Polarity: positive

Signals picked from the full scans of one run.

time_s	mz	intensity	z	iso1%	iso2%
635	128.955	3.4e1	-	-	-
635	115.968	2.8e1	-	-	-
635	159.968	1.0e1	-	-	-
635	137.963	8.1e0	-	-	-
635	335.264	3.9e1	-	-	-
635	201.010	1.9e1	-	-	-
637	101.009	7.1e0	-	-	-
637	163.994	6.1e0	-	-	-
638	113.016	2.0e1	1	10	-
638	112.961	9.1e0	-	-	-
638	597.281	6.1e0	-	-	-
638	130.010	7.1e0	-	-	-
638	286.132	6.1e0	-	-	-
639	102.093	1.5e1	-	-	-
639	412.212	6.1e0	-	-	-
641	186.964	3.6e1	-	-	-
641	694.399	3.3e1	-	-	-
641	202.007	5.6e0	-	-	-
642	182.986	2.9e1	-	-	-
642	261.230	9.6e0	-	-	-
643	659.387	8.1e0	-	-	-
643	101.072	1.4e1	-	-	-
644	112.521	1.6e1	-	-	-
644	185.987	1.4e1	-	-	-
644	124.955	6.1e0	-	-	-
645	115.970	2.5e1	-	-	-
645	201.016	1.7e1	-	-	-
646	111.986	1.1e1	-	-	-
647	137.965	6.1e0	-	-	-
649	102.132	6.2e0	-	-	-
650	111.519	2.1e1	-	-	-
650	100.012	1.1e1	-	-	-
650	102.018	8.1e0	-	-	-
650	112.960	9.1e0	-	-	-
651	303.880	9.1e0	-	-	-
651	112.516	1.2e1	-	-	-
653	186.968	3.7e1	-	-	-
653	115.966	2.4e1	-	-	-
653	143.968	2.0e1	-	-	-
653	159.972	1.3e1	-	-	-
653	137.982	6.1e0	-	-	-
653	145.952	1.7e1	-	-	-
653	102.512	6.1e0	-	-	-
654	102.091	1.4e1	-	-	-
654	142.990	8.1e0	-	-	-
655	165.992	1.0e1	-	-	-
655	169.977	7.1e0	-	-	-
655	101.510	6.1e0	-	-	-
656	278.228	2.9e1	-	-	-
656	100.015	1.2e1	-	-	-
656	111.987	1.4e1	-	-	-
656	223.994	8.1e0	-	-	-
658	241.888	2.0e1	-	-	-
659	100.012	9.1e0	-	-	-
659	139.990	3.9e1	-	-	-
660	140.996	1.8e1	-	-	-
660	130.970	2.5e1	-	-	-
660	102.093	1.5e1	-	-	-
660	259.208	7.1e0	-	-	-
661	143.968	2.6e1	-	-	-
661	115.967	2.0e1	-	-	-
661	163.995	7.1e0	-	-	-
662	143.046	7.7e0	-	-	-
662	144.981	6.1e0	-	-	-
663	115.965	2.5e1	-	-	-
663	100.012	1.3e1	-	-	-
663	111.522	3.2e1	-	-	-
664	201.012	2.2e1	-	-	-
665	130.968	2.2e1	-	-	-
665	169.978	6.1e0	-	-	-
665	558.177	3.0e1	-	-	-
665	117.969	8.6e0	-	-	-
665	130.004	7.4e0	-	-	-
665	142.960	7.1e0	-	-	-
666	467.135	1.2e1	-	-	-
666	110.519	8.1e0	-	-	-
666	563.174	1.0e1	-	-	-
667	156.968	1.2e1	-	-	-
667	303.907	7.1e0	-	-	-
667	470.243	6.1e0	-	-	-
667	558.180	3.0e1	-	-	-
668	337.282	2.3e1	-	-	-
668	112.517	1.5e1	-	-	-
668	111.976	1.4e1	-	-	-
669	145.955	1.5e1	-	-	-
669	562.186	9.1e0	-	-	-
669	128.953	2.7e1	-	-	-
669	185.989	1.5e1	-	-	-
669	258.896	9.1e0	-	-	-
669	229.050	7.1e0	-	-	-
670	130.972	2.3e1	-	-	-
670	243.885	8.1e0	-	-	-
670	561.184	2.3e1	-	-	-
670	117.960	1.1e1	-	-	-
671	527.242	3.2e1	-	-	-
671	241.892	2.4e1	-	-	-
671	619.264	1.6e1	1	31	-
671	110.020	4.3e1	-	-	-
671	337.278	2.2e1	-	-	-
672	412.213	1.3e1	-	-	-
